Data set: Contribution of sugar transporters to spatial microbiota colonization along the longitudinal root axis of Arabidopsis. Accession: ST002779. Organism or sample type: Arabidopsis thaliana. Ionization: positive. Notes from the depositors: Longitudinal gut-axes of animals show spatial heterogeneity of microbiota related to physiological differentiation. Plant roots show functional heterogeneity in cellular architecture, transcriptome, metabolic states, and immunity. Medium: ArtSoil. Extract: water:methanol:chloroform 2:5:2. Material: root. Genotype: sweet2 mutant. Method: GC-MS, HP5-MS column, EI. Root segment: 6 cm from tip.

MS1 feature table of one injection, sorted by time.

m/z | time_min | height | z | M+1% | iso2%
151.0 | 6.12 | 9.0e3 | 1 | 19 | 8
84.1 | 6.12 | 1.3e4 | - | - | -
99.1 | 6.12 | 5.0e3 | - | - | -
70.1 | 6.12 | 1.2e4 | - | - | -
113.1 | 6.12 | 1.0e4 | 1 | 13 | -
83.0 | 6.12 | 3.0e3 | - | - | -
170.1 | 6.12 | 2.4e3 | - | - | -
174.1 | 6.14 | 8.1e3 | 1 | 19 | 10
112.1 | 6.14 | 4.6e3 | - | - | -
146.1 | 6.15 | 3.7e3 | - | - | -
140.0 | 6.15 | 2.9e3 | - | - | -
96.0 | 6.15 | 2.3e3 | - | - | -
205.0 | 6.15 | 1.8e3 | - | - | -
211.0 | 6.15 | 1.8e3 | - | - | -
191.0 | 6.15 | 1.3e4 | - | - | -
279.0 | 6.15 | 9.2e3 | 1 | 30 | 25
193.0 | 6.15 | 5.3e3 | 1 | 19 | 12
189.0 | 6.15 | 4.8e3 | - | - | -
192.0 | 6.15 | 3.2e3 | - | - | -
108.0 | 6.15 | 3.0e3 | - | - | -
263.0 | 6.15 | 3.0e3 | - | - | -
177.0 | 6.15 | 2.8e3 | - | - | -
104.0 | 6.15 | 2.5e3 | - | - | -
109.0 | 6.15 | 1.6e3 | - | - | -
247.0 | 6.16 | 4.3e3 | 1 | 27 | -
187.1 | 6.16 | 4.0e3 | 1 | 16 | -
265.0 | 6.16 | 2.9e3 | 1 | 28 | -
145.0 | 6.16 | 2.6e3 | - | - | -
256.0 | 6.16 | 1.8e3 | 1 | 22 | -
84.1 | 6.19 | 4.6e3 | - | - | -
113.1 | 6.19 | 4.3e3 | - | - | -
85.1 | 6.19 | 1.3e4 | - | - | -
99.1 | 6.19 | 3.0e3 | - | - | -
66.9 | 6.19 | 2.9e3 | - | - | -
87.0 | 6.19 | 3.1e3 | - | - | -
88.0 | 6.20 | 1.0e4 | - | - | -
101.0 | 6.20 | 4.7e3 | - | - | -
102.0 | 6.20 | 4.0e3 | - | - | -
61.0 | 6.20 | 3.1e3 | - | - | -
115.0 | 6.20 | 3.1e3 | - | - | -
